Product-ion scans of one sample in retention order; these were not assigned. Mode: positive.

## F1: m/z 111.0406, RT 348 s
88.0255:100 98.5112:44 99.5326:79 102.4003:15

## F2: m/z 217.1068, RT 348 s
176.9326:100 183.2092:71 189.1557:95 197.9657:85 199.1719:68

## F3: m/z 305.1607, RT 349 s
91.0542:7 203.1226:14 211.0678:14 257.2367:9 283.0897:8 286.9838:7 296.2901:6 303.0760:17 303.1479:5 305.1591:100

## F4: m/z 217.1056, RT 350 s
144.0316:9 162.9389:10 176.1207:14 182.9829:8 189.0891:11 197.9844:8 217.1058:100

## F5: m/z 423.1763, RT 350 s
274.9858:5 277.0039:12 303.1681:11 310.7816:7 351.1278:17 369.1384:18 387.1508:6 388.1589:7 405.1638:71 406.1638:20 407.1759:6 414.9104:5 421.3373:36 423.1704:100

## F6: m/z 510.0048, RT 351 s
89.0611:35 117.0935:29 118.0944:46 145.0694:27 147.1028:53 229.9214:32 251.1049:25 296.0978:30 352.2021:30 384.1060:30 417.2449:27 489.3311:27 498.9836:41 507.5002:100

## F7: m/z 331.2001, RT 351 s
119.0859:25 130.0878:29 229.1099:20 253.2121:30 258.9007:21 271.2319:18 296.1923:17 311.9065:19 313.0612:24 313.1855:37 313.2128:19 315.1780:26 329.1989:17 331.2005:100

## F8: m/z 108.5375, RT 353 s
88.0239:100 97.0278:64 107.0230:86

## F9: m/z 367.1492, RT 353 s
98.9784:18 143.0847:19 241.1533:16 243.1695:31 243.2512:16 253.2009:16 277.0911:18 279.1814:20 287.1870:81 303.1859:26 321.1270:20 350.1435:18 350.8826:19 367.1496:100

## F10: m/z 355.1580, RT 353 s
90.9750:18 205.1602:18 218.1135:22 264.2376:30 276.1578:15 296.2916:100 313.1818:16 337.1334:16

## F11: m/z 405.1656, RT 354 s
123.1232:13 222.9717:15 227.2010:12 233.0639:12 277.0075:24 303.8465:14 309.1135:14 321.1895:12 344.2041:16 345.1949:13 351.1303:18 369.1366:17 384.0483:15 405.1623:100

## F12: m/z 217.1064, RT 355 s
179.1432:10 180.9446:10 217.1051:100

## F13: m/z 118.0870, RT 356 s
118.0861:100 118.1086:18

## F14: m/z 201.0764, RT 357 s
137.0941:6 143.9757:1 185.1142:4 201.0743:100

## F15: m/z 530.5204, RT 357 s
86.0950:36 90.0655:39 133.0882:61 164.1243:44 201.0454:36 392.9479:39 415.9440:42 419.2137:40 440.9893:47 454.4519:38 493.3258:44 507.4942:100 508.0179:40 519.5035:59

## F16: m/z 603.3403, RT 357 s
89.0647:24 101.0557:17 188.1178:23 204.0143:18 275.2402:17 295.2260:18 309.2759:46 414.2998:19 437.4306:29 442.2926:27 486.4715:19 579.7417:20 592.5105:29 603.3361:100

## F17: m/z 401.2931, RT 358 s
159.0556:16 199.0803:18 203.9504:21 227.0575:18 239.2333:16 296.2975:100 297.2982:41 298.9006:16 322.3678:16 351.6968:23 351.8666:26 369.0224:15 372.2592:15 387.0222:21

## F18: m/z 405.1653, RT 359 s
221.9603:16 234.9027:22 241.9972:14 332.8578:18 336.9906:15 351.1289:19 352.1358:35 359.8625:16 371.1538:14 387.1442:16 387.8848:16 398.7166:16 403.2234:20 405.1645:100

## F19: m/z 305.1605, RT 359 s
213.9352:16 236.0287:14 251.8812:14 282.8797:9 288.1163:2 297.1054:9 305.1613:100

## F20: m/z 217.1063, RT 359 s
217.1048:100

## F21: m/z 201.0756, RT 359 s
163.1445:19 201.0742:100

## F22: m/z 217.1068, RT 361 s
134.0736:16 157.0819:17 163.9334:17 171.9369:43 209.0711:27 217.1062:100

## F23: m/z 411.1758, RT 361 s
261.1730:18 273.9005:19 277.1664:12 279.1889:13 313.1296:13 318.9753:14 321.6968:13 331.2174:28 391.1878:14 393.1751:35 402.1590:13 409.2461:13 409.2789:15 411.1756:100

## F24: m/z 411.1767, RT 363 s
223.1419:6 225.1078:7 241.1552:10 243.1627:16 261.1700:14 287.1908:17 305.1987:18 310.3093:9 331.2166:42 331.8934:8 349.2238:21 393.1623:30 402.6820:10 411.1726:100

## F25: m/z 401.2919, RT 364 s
89.0597:14 127.0368:17 183.0972:19 237.0646:10 245.0724:13 283.2667:96 284.2655:13 296.2910:32 297.2952:32 301.1765:13 316.8375:12 389.8917:11 390.8583:12 399.1805:100

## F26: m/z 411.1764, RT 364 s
99.0838:9 132.1027:8 223.1390:8 243.1654:18 261.1769:10 279.1853:9 287.1890:9 292.1150:8 331.2179:52 332.2210:9 343.2180:10 349.2701:9 393.1552:14 411.1762:100

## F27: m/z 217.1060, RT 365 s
117.0166:13 217.1038:100

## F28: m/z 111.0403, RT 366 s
79.0176:100 88.0238:49 90.9445:32 97.0098:52 97.0336:63 99.0127:39

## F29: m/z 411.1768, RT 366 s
223.1353:23 241.1496:35 243.1628:23 245.0672:25 253.8362:21 318.0362:24 328.9258:23 329.1983:25 331.2145:100 351.1524:25 354.8341:23 374.8591:21 393.1545:26 404.2221:22

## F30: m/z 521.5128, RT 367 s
147.1037:25 227.2029:27 262.1216:23 339.9843:28 389.3278:25 395.4709:28 409.0354:26 433.9348:24 489.2843:27 498.4953:100 499.0249:24 507.4988:68 516.4952:42 519.3386:26

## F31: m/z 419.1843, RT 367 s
274.8680:20 282.2820:76 290.1366:21 317.1844:29 336.2138:22 339.1921:19 341.2624:35 369.8726:18 376.1496:25 380.6948:18 399.1801:22 401.2435:18 416.2693:23 419.1880:100

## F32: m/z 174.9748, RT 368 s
174.0824:13 174.9769:100 175.0459:15 175.0879:11 175.1230:15

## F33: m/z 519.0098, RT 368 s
232.0892:32 261.2397:33 357.8678:43 398.8338:43 435.0413:38 451.5016:34 466.8630:28 472.9588:36 498.4974:69 507.4951:100 516.2119:29 516.3994:36 516.5228:50 516.8243:27

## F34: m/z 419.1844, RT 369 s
282.2863:87 283.2760:13 320.2902:23 327.8846:16 341.2668:100 342.2690:15 344.8615:13 365.1435:41 366.1536:21 370.9010:13 383.1565:17 399.8469:15 417.3312:24 419.1829:97

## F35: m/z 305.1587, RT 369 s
95.0850:14 111.0823:18 197.0516:8 209.0285:11 224.9392:3 276.9362:6 287.0847:11 289.2146:12 303.0763:10 303.0921:11 303.1419:8 305.1555:100

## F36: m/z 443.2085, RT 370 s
224.9785:6 227.1999:8 259.2099:7 381.2684:10 383.1601:6 385.1511:7 392.0360:6 405.1506:9 419.1720:41 419.2707:7 433.6901:7 437.1974:26 441.1710:6 443.2057:100

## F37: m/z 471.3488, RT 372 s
121.1018:6 177.1663:6 179.1475:6 217.1674:7 262.0706:6 266.0731:5 277.1759:6 282.2747:6 283.1852:8 317.2184:12 332.2322:6 379.2587:5 465.0089:6 471.3494:100

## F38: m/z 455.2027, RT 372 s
169.1910:12 261.1801:9 330.8518:11 349.2273:10 354.3460:8 368.8657:8 375.1918:11 375.2427:24 383.2312:10 416.5042:13 437.1906:100 438.1927:21 439.1659:9 455.2031:29

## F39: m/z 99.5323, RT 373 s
79.0171:11 88.0229:37 90.5271:100 99.5305:39

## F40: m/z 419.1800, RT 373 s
203.1022:10 222.9700:9 231.2030:9 251.1317:8 275.2016:8 277.0012:12 282.2780:40 341.2674:36 365.1407:13 383.1654:11 401.1782:13 407.2247:13 417.3255:10 419.1815:100

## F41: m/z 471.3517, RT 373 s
107.0834:44 177.1150:32 240.9848:26 263.1805:22 271.2130:28 273.0908:24 327.2363:26 361.8633:35 368.0350:22 385.2145:26 388.3121:44 452.2974:26 453.1642:26 471.3516:100

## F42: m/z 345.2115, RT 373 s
91.0552:18 103.0533:17 147.1171:15 177.1103:18 249.9047:9 271.1345:14 301.8828:6 304.8892:13 324.2335:11 327.1953:33 328.2349:17 345.2123:100

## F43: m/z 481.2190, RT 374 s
139.0549:8 147.1162:7 199.0915:6 241.1468:11 243.1684:17 261.1734:9 277.1682:10 301.8581:7 370.1273:9 375.2377:12 390.1995:6 401.2640:12 419.2733:13 481.2168:100

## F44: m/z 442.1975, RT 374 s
195.1268:13 201.8994:10 222.9763:15 357.0799:11 363.3125:100 364.3081:21 383.1541:15 401.1680:22 419.1756:38 436.0335:13 437.1883:18 438.1889:25 439.6950:13 440.3755:10

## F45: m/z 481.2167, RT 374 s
133.0887:9 184.0769:6 243.1661:12 261.1723:9 279.1872:9 287.1963:9 331.2145:13 332.2290:7 375.2434:15 401.2550:8 401.2696:10 419.2754:26 478.2831:8 481.2157:100

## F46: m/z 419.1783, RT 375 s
145.1001:11 227.2004:14 241.9875:10 246.9909:9 278.0214:13 282.2794:33 287.0239:11 332.0772:12 341.2728:12 365.1424:21 383.1628:28 401.1701:28 417.2508:14 419.1781:100

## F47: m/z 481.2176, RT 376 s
99.0454:5 116.0689:5 189.0446:9 225.1540:5 243.1664:9 261.1853:5 305.2016:5 331.2170:6 357.2286:7 375.2393:8 401.2546:11 403.2516:5 419.2735:10 481.2162:100

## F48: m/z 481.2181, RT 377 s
183.0715:10 243.1569:9 259.1516:9 261.1719:13 270.9000:9 271.9165:10 287.1865:10 376.2473:9 393.7197:13 409.7133:8 418.1456:9 422.8641:9 427.8727:8 481.2151:100

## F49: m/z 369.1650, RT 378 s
172.0780:56 175.1352:36 254.9011:37 264.9152:51 291.9124:49 299.9762:44 328.3807:49 333.1334:33 345.2089:34 349.1842:50 353.2620:44 354.9623:34 366.7062:36 367.1071:100

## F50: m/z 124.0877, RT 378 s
124.0374:42 124.0526:41 124.0868:100 124.1194:51

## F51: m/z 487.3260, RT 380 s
154.9833:16 176.0664:15 195.1284:15 232.9327:16 241.2173:21 248.9419:14 310.3117:21 331.2162:14 407.3358:44 408.3493:29 444.0109:17 464.8664:13 485.2641:16 487.3264:100

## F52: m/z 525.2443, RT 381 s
89.0616:19 237.2157:16 251.0724:23 261.1782:19 265.2511:12 320.9196:17 341.0121:14 346.9226:13 366.7182:12 445.2841:34 463.3017:13 471.4757:16 477.9444:17 525.2396:100

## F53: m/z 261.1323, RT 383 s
184.0943:6 191.9388:5 193.0686:6 242.9552:2 261.1309:100

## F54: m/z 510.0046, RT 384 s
133.0837:39 141.0976:22 241.2208:20 251.9115:26 317.1826:18 367.8851:19 376.9404:18 429.3140:20 479.1901:20 481.2452:21 498.4923:22 507.2956:37 507.4957:100 507.9966:21

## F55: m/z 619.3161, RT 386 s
199.0674:3 233.0720:7 421.8655:5 451.1848:3 453.8389:4 499.3640:17 501.4758:4 527.2875:4 539.3364:4 539.4666:4 559.3419:4 582.9681:5 617.7631:5 619.3114:100

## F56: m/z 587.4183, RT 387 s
89.0585:4 107.0859:3 131.0763:5 257.2476:3 305.1689:4 344.3786:3 384.2437:3 434.2315:4 448.3190:3 487.3408:2 494.2730:3 503.0254:2 569.3040:3 587.4127:100

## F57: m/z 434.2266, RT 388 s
89.0648:15 232.1294:10 259.9956:10 267.0964:12 273.8489:11 302.9156:11 331.8560:11 397.1919:12 398.1774:9 401.1783:13 415.1829:14 416.2209:25 417.2207:12 434.2248:100

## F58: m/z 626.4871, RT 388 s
131.0724:38 133.0857:51 177.1121:89 212.2111:42 253.1107:37 267.0881:41 283.2644:47 327.2036:50 328.2039:38 370.3393:43 607.4329:38 623.1905:40 624.3677:50 626.4885:100

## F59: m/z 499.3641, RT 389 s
133.0836:11 133.1012:14 163.0335:12 173.1204:19 251.0752:11 289.1577:15 345.2962:13 387.3603:15 393.8210:12 457.3309:9 497.2485:19 497.3049:10 497.3701:21 499.3593:100

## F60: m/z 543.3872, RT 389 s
90.0652:62 219.1280:52 312.3756:69 359.8682:51 379.8809:67 386.4761:100 402.2249:49 466.7560:56 476.3497:56 498.4947:55 507.4937:50 540.4611:50 541.3609:52 541.8710:95

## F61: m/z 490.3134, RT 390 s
133.0841:10 331.1765:7 339.8844:7 371.1588:6 433.3898:7 457.3155:6 479.3233:6 479.8200:6 480.3152:6 487.3130:8 488.2769:7 488.3522:8 488.3961:11 490.3124:100

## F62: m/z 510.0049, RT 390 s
161.0020:33 166.0875:52 168.9763:32 207.0270:35 213.2215:36 276.8706:38 327.0644:32 371.2572:41 440.1016:45 480.4669:33 483.2928:32 498.5007:34 507.5022:100 507.9865:36

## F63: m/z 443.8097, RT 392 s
133.0865:60 166.0866:76 177.1135:96 182.0759:95 213.2179:61 257.2480:69 276.1561:92 283.1753:100 301.1529:67 311.1964:62 321.1337:59 378.3335:60 394.8213:77 435.7820:90

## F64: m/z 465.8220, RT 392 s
89.0774:79 133.0827:52 177.1086:98 273.2526:61 278.0991:55 306.1600:55 332.2006:68 338.8868:53 375.1892:100 401.2364:49 444.2379:93 446.8229:66 446.8648:64 457.8108:51

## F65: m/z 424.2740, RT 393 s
89.0627:9 266.8674:9 283.0790:9 284.8587:10 305.2506:9 324.3242:35 326.1551:10 328.0802:10 361.1960:10 413.4122:12 421.7913:16 422.2207:9 422.2711:9 424.2682:100

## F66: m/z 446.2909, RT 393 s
85.0258:53 85.0990:53 193.1972:48 229.0328:49 267.1554:45 271.9203:43 359.8715:76 360.9460:48 374.8031:42 414.3617:52 421.4518:64 429.3211:100 435.7952:42 444.3290:46

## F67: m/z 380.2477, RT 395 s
105.0668:34 251.9048:41 269.9212:40 302.8698:42 324.8987:35 334.8669:31 342.2316:32 355.7303:34 359.2851:34 360.9129:34 363.2010:31 364.8712:37 377.7411:35 380.2458:100

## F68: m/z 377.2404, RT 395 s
109.0995:22 197.1931:26 207.0168:19 223.1412:17 232.1115:17 232.8546:30 242.9177:17 245.0626:17 254.8726:16 321.3847:29 355.2208:18 357.2416:19 359.2314:28 377.2416:100

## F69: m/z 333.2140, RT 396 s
95.0165:6 125.1034:6 183.0751:13 189.0455:5 207.0589:9 218.1032:7 259.1474:7 303.1146:5 311.1984:9 311.6936:5 315.3004:7 331.1516:5 331.2161:6 333.2123:100

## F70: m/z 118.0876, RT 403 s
100.0246:21 118.0854:100

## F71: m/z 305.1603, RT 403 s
193.0564:7 223.8203:2 258.9523:7 261.9692:5 282.9218:7 287.8964:8 288.1343:7 305.1577:100

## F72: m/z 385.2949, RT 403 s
172.9542:22 196.1434:23 284.9871:14 324.3199:15 327.8967:34 339.2280:19 354.1586:7 360.8335:22 378.2284:20 383.1847:100 383.3160:48 383.3626:21

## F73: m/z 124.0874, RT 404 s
103.5264:4 124.0871:100

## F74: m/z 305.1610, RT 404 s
266.2675:9 286.9009:18 305.1629:100

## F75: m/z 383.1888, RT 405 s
191.9964:9 251.0774:15 251.1980:19 255.2247:7 303.1731:21 307.0769:10 317.1903:18 319.2547:24 343.1938:28 354.8817:34 360.2372:21 361.2087:22 364.8705:17 383.1850:100

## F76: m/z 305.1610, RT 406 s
158.9970:14 199.1693:11 223.0331:10 257.1447:9 275.1131:11 277.7515:16 285.9720:7 303.1867:12 303.3043:8 305.1582:100

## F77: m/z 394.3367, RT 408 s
112.1111:100 137.1333:57 199.0600:64 209.0807:60 249.9361:81 250.8644:43 282.2777:41 313.1962:65 327.1630:53 336.2650:40 348.3181:89 353.8856:45 361.2197:100 367.2019:48

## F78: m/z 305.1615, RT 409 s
137.1337:7 233.9041:18 249.0821:13 305.1577:100

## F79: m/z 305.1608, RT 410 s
257.2488:14 302.2120:7 305.1597:100

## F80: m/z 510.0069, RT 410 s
168.1076:37 240.1457:43 344.0152:33 346.1977:34 349.1891:36 429.2514:41 444.9071:33 451.5004:52 480.4784:42 498.9922:33 500.3398:38 507.3580:40 507.4983:100 507.9968:65

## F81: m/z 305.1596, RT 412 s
137.0612:10 175.0260:14 235.0471:9 244.9144:9 272.9172:10 303.2023:11 305.1585:100

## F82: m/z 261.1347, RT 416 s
175.0839:58 179.0264:100 237.8941:35 239.0520:58 239.2362:15

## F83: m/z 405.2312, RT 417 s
125.0891:9 201.1251:11 239.1532:13 241.9379:10 301.3367:9 325.2717:100 325.9073:7 326.2724:25 328.1157:7 336.2590:8 346.1898:6 359.3191:12 371.2682:10 403.3104:9

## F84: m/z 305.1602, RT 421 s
163.1062:100 239.0419:82

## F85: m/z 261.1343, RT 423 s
220.9030:82 223.8961:100 242.8904:53 254.9977:68

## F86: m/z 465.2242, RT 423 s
217.1845:27 251.1682:41 263.8813:40 271.1976:77 277.1634:36 287.1859:45 289.2043:40 297.2117:27 406.1192:29 409.8034:27 446.8666:46 447.8534:30 449.2498:29 465.2236:100

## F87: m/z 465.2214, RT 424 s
133.0842:14 177.1223:17 253.1840:20 271.1940:32 289.2055:13 315.2189:22 369.2994:17 394.3667:13 403.2703:34 414.1401:15 415.2505:16 433.8118:23 436.8340:15 465.2224:100

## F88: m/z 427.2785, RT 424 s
89.0612:31 90.9781:16 133.0839:24 135.1248:21 151.0994:56 187.1023:22 216.9295:17 302.8721:19 323.8833:17 324.3224:22 347.3187:100 348.3212:22 393.0177:19 409.3336:16

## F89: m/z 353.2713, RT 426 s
150.1321:6 293.6788:8 319.8633:8 326.0698:6 331.3069:4 351.2127:7 351.2427:4 353.2661:100

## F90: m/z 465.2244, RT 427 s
165.0611:13 217.0630:14 252.9150:15 254.1803:12 287.1978:17 359.2485:16 369.2973:15 383.3302:14 385.2627:17 403.2747:31 404.2717:14 409.2125:21 449.2455:13 465.2205:100

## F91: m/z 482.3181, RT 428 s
254.1436:20 271.1994:22 283.1774:18 373.2161:28 387.2610:18 401.2340:26 437.2668:16 465.2176:100 466.2247:24 471.3140:32 471.8229:23 479.8060:35 480.3170:15 480.3471:28

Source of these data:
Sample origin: Homo sapiens
Acquired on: maXis
Preparation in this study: Skin swabbed with moist swab (50% ethanol), extracted in ethanol-water 1:1, internal standards sulfadimethoxine and sulfachloropyridazine; reverse phase C18, ESI positive, maXis QTOF.
Clinical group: healthy
Material: facial skin swab
Extract: ethanol-water 1:1
Method: C18 reverse phase, ESI positive, maXis
Dataset: Shiseido skin samples
Repository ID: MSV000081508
